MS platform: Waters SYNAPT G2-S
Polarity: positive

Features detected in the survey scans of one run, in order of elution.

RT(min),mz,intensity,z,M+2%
2.79,463.087,6.4e3,1,11
2.79,285.148,3.7e3,-,-
2.79,107.050,3.7e3,-,-
2.79,287.055,2.8e3,-,-
2.79,159.081,2.6e3,-,-
2.79,147.081,2.2e3,-,-
2.79,287.091,2.1e3,-,-
2.79,174.059,2.0e3,-,-
2.79,517.146,1.5e3,-,-
2.79,463.124,1.4e3,-,-
2.79,485.105,1.2e3,-,-
2.79,207.138,1.2e3,-,-
2.79,173.096,1.1e3,-,-
2.79,153.055,1.1e3,-,-
2.79,325.142,8.7e2,-,-
2.79,120.996,8.1e2,-,-
2.79,100.076,5.7e2,-,-
2.79,127.980,5.0e2,-,-
2.79,277.145,4.9e2,-,-
2.79,301.121,4.7e2,-,-
2.79,245.154,4.3e2,-,-
2.79,117.996,4.1e2,-,-
2.79,309.132,3.4e2,-,-
2.81,409.184,3.4e3,-,-
2.81,119.086,3.1e3,-,-
2.81,261.112,5.5e2,-,-
2.81,123.081,5.4e2,-,-
2.81,159.118,5.1e2,-,-
2.81,252.123,5.0e2,-,-
2.81,101.043,4.7e2,-,-
2.81,231.114,4.2e2,-,-
2.83,285.077,3.7e3,-,-
2.83,133.102,3.7e3,-,-
2.83,457.205,2.2e3,-,-
2.83,237.149,2.0e3,-,-
2.83,189.128,1.9e3,-,-
2.83,255.160,1.7e3,-,-
2.83,423.164,1.2e3,-,-
2.83,239.128,1.1e3,-,-
2.83,177.128,1.0e3,-,-
2.83,383.168,8.7e2,-,-
2.83,210.111,6.9e2,-,-
2.83,306.132,4.9e2,-,-
2.83,195.139,4.2e2,-,-
2.83,388.233,3.6e2,-,-
2.84,371.168,2.1e3,-,-
2.84,135.117,2.0e3,-,-
2.84,191.107,1.8e3,-,-
2.84,147.117,1.0e3,-,-
2.84,163.112,9.8e2,-,-
2.84,265.155,8.5e2,-,-
2.84,443.137,7.2e2,-,-
2.84,219.175,5.2e2,-,-
2.86,213.185,6.3e3,1,-
2.86,349.137,5.1e3,-,-
2.86,427.170,5.0e3,1,11
2.86,235.108,4.7e3,-,-
2.86,250.144,3.0e3,-,-
2.86,134.097,3.0e3,-,-
2.86,268.155,2.8e3,-,-
2.86,107.086,2.8e3,-,-
2.86,331.127,2.2e3,-,-
2.86,151.112,1.8e3,-,-
2.86,191.118,1.8e3,-,-
2.86,429.209,1.7e3,-,-
2.86,371.207,1.7e3,-,-
2.86,175.112,1.5e3,-,-
2.86,193.123,1.4e3,-,-
2.86,279.170,1.2e3,-,-
2.86,214.086,9.6e2,-,-
2.86,149.133,9.4e2,-,-
2.86,365.110,9.2e2,-,-
2.86,236.092,9.2e2,-,-
2.86,295.188,6.9e2,-,-
2.86,353.195,6.9e2,-,-
2.86,335.186,4.6e2,-,-
2.88,275.091,6.0e3,-,-
2.88,315.087,3.8e3,-,-
2.88,149.060,3.6e3,-,-
2.88,233.128,3.6e3,-,-
2.88,277.119,3.5e3,-,-
2.88,242.139,2.1e3,1,-
2.88,473.104,2.1e3,-,-
2.88,121.065,2.0e3,-,-
2.88,181.050,1.2e3,-,-
2.88,249.149,1.0e3,-,-
2.88,257.081,9.5e2,-,-
2.88,217.097,8.4e2,-,-
2.88,197.117,7.0e2,-,-
2.88,223.095,4.6e2,-,-
2.88,413.178,4.3e2,-,-
2.88,237.112,3.6e2,-,-
2.89,121.102,5.8e3,1,-
2.89,469.074,5.2e3,1,-
2.89,195.175,4.3e3,1,-
2.89,240.159,2.7e3,-,-
2.89,389.217,2.5e3,-,-
2.89,235.168,1.5e3,1,-
2.89,525.131,1.3e3,-,-
2.89,185.118,1.1e3,-,-
2.89,403.134,8.4e2,-,-
2.89,473.170,5.8e2,-,-
2.89,172.097,5.4e2,-,-
2.89,191.070,5.3e2,-,-
2.89,245.139,5.3e2,-,-
2.89,263.164,5.1e2,-,-
2.89,254.103,4.3e2,-,-
2.89,137.133,3.8e2,-,-
2.89,487.196,3.6e2,-,-
2.89,235.095,3.5e2,-,-
2.91,387.163,4.0e3,-,-
2.91,203.128,1.5e3,-,-
2.91,317.102,9.5e2,-,-
2.91,157.123,9.3e2,-,-
2.91,233.116,4.6e2,-,-
2.91,132.081,4.1e2,-,-
2.93,471.090,9.2e3,-,-
2.93,449.108,6.4e3,-,-
2.93,466.135,4.5e3,-,-
2.93,487.062,3.5e3,-,-
2.93,255.066,2.6e3,-,-
2.93,179.035,2.5e3,-,-
2.93,123.044,2.3e3,-,-
2.93,151.039,9.3e2,-,-
2.93,227.070,9.0e2,-,-
2.93,245.080,8.1e2,-,-
2.93,253.143,6.1e2,-,-
2.93,431.096,5.5e2,-,-
2.93,333.140,3.7e2,-,-
2.95,226.144,5.6e3,-,-
2.95,346.222,4.4e3,-,-
2.95,311.160,2.7e3,-,-
2.95,293.149,1.0e3,-,-
2.95,228.160,6.4e2,-,-
2.95,345.152,5.6e2,-,-
2.95,297.168,5.4e2,-,-
2.95,180.138,3.7e2,-,-
2.96,412.197,4.2e3,1,-
2.96,151.076,2.3e3,-,-
2.96,349.089,1.9e3,-,-
2.96,175.149,9.4e2,-,-
2.96,251.140,8.5e2,-,-
2.96,221.117,5.4e2,-,-
2.96,199.021,5.1e2,-,-
2.96,225.123,4.3e2,-,-
2.96,163.076,4.1e2,-,-
2.96,187.112,3.8e2,-,-
2.99,130.051,5.2e3,-,-
2.99,266.138,4.4e3,-,-
2.99,308.152,3.4e3,-,-
2.99,241.144,3.1e3,-,-
2.99,140.108,2.0e3,-,-
2.99,149.097,1.9e3,-,-
2.99,161.099,1.7e3,-,-
2.99,401.143,1.6e3,-,-
2.99,201.129,1.1e3,-,-
2.99,248.131,1.1e3,-,-
2.99,295.153,9.8e2,-,-
2.99,111.081,9.5e2,-,-
2.99,137.096,8.7e2,-,-
2.99,109.065,8.6e2,-,-
2.99,330.228,8.5e2,-,-
2.99,233.120,7.7e2,-,-
2.99,269.173,7.7e2,-,-
2.99,176.071,6.3e2,-,-
2.99,166.087,5.7e2,-,-
2.99,225.110,4.8e2,-,-
2.99,306.135,3.9e2,-,-
2.99,119.050,3.6e2,-,-
3.01,264.121,3.5e3,-,-
3.01,167.107,3.2e3,1,-
3.01,125.096,3.1e3,-,-
3.01,612.228,2.9e3,-,-
3.01,191.144,2.3e3,-,-
3.01,139.112,2.1e3,-,-
3.01,265.108,7.6e2,-,-
3.01,181.123,7.6e2,-,-
3.01,231.137,7.4e2,-,-
3.01,330.137,7.4e2,-,-
3.01,194.082,5.2e2,-,-
3.01,297.076,4.7e2,-,-
3.01,220.134,4.5e2,-,-
3.01,280.095,3.7e2,-,-
3.03,447.092,6.3e3,1,-
3.03,369.153,9.0e2,-,-
3.03,385.187,6.5e2,-,-
3.03,232.096,4.9e2,-,-
3.04,237.149,4.9e3,-,-
3.04,251.162,2.3e3,-,-
3.04,219.138,2.2e3,-,-
3.04,209.154,1.1e3,-,-
3.04,351.017,9.9e2,-,-
3.04,211.169,5.6e2,-,-
3.06,123.045,6.0e3,-,-
3.06,457.089,6.0e3,1,-
3.06,419.134,5.4e3,1,-
3.06,308.105,4.0e3,-,-
3.06,107.050,2.8e3,-,-
3.06,309.111,2.5e3,-,-
3.06,662.155,2.5e3,-,-
